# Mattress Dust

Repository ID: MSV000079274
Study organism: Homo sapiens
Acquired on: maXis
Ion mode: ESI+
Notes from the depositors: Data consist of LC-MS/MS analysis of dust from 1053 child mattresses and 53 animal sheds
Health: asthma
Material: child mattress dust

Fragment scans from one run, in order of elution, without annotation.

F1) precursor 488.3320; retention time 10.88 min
Peak m/z	I(rel)
488.332	999
481.257	61
166.092	55

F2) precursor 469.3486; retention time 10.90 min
Peak m/z	I(rel)
283.261	999
469.350	886
284.266	291
423.340	198
365.300	60
424.347	52

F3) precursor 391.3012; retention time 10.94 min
Peak m/z	I(rel)
149.023	999
391.303	189
150.026	140
147.113	88
177.070	83
167.033	75
161.132	64
119.091	64
189.075	61
135.115	53

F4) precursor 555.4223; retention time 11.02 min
Peak m/z	I(rel)
555.421	999
311.291	53

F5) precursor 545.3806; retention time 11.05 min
Peak m/z	I(rel)
545.380	999
543.415	54

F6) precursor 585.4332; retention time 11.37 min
Peak m/z	I(rel)
585.431	999
539.424	145
583.440	39
540.434	37

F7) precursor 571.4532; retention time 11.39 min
Peak m/z	I(rel)
571.453	999
569.436	126
568.887	61

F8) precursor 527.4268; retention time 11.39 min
Peak m/z	I(rel)
527.426	999
311.296	77
171.138	49

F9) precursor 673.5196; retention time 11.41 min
Peak m/z	I(rel)
673.521	999
670.952	65
671.464	58
670.454	49

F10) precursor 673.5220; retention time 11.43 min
Peak m/z	I(rel)
673.520	999
670.450	77
670.961	69
671.460	54

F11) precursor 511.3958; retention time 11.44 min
Peak m/z	I(rel)
511.395	999
509.353	117
509.857	65
185.154	51

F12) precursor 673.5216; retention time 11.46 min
Peak m/z	I(rel)
673.523	999
670.449	101
670.953	76
671.458	35
671.960	20

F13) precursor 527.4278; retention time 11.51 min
Peak m/z	I(rel)
527.426	999
525.410	316
226.218	14

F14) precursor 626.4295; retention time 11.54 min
Peak m/z	I(rel)
626.428	999
626.927	561
625.438	70

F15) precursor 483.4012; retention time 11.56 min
Peak m/z	I(rel)
483.402	999
481.386	18
441.313	16

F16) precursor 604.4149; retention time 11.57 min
Peak m/z	I(rel)
604.415	999
144.074	58

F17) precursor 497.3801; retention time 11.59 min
Peak m/z	I(rel)
497.380	999
451.374	167
494.564	100
495.572	100
393.326	55
452.377	51

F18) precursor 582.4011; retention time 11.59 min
Peak m/z	I(rel)
582.401	999
582.900	719

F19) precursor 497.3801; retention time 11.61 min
Peak m/z	I(rel)
497.379	999
451.373	177
495.566	121
494.568	115
452.375	73

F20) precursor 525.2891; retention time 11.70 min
Peak m/z	I(rel)
413.162	999
414.170	427
396.136	133
335.116	120
415.170	116
397.144	102
199.168	66
395.156	55

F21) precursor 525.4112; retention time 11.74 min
Peak m/z	I(rel)
525.412	999
199.168	114
413.162	59

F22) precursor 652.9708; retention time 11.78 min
Peak m/z	I(rel)
283.264	999

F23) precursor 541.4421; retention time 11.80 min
Peak m/z	I(rel)
541.441	999
538.871	49
538.382	41

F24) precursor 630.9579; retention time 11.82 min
Peak m/z	I(rel)
611.355	999

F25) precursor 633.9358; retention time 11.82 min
Peak m/z	I(rel)
633.937	999
283.260	104

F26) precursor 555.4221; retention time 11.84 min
Peak m/z	I(rel)
555.421	999
509.417	214
451.373	69
510.421	56
268.267	43

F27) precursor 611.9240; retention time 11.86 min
Peak m/z	I(rel)
611.921	999
283.262	177
255.224	71

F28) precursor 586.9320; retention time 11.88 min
Peak m/z	I(rel)
581.348	999
584.523	842
407.238	770
523.304	705

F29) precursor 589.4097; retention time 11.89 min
Peak m/z	I(rel)
589.408	999
586.467	99
587.418	55

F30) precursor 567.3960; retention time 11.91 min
Peak m/z	I(rel)
567.395	999
567.896	459

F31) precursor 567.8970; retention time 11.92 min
Peak m/z	I(rel)
567.894	999
167.087	355
458.222	183

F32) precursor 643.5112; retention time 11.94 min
Peak m/z	I(rel)
643.511	999
641.490	47
640.921	24

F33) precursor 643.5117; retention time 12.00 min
Peak m/z	I(rel)
643.509	999
641.495	107

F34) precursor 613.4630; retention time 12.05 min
Peak m/z	I(rel)
613.463	999
611.421	184
567.456	162
283.265	93
611.921	91
284.268	68
568.466	55
255.230	44

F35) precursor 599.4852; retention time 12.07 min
Peak m/z	I(rel)
599.484	999
597.465	132

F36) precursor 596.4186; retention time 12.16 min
Peak m/z	I(rel)
596.416	999
227.200	100
594.523	86
228.203	85
593.503	77

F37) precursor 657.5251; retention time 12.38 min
Peak m/z	I(rel)
657.527	999
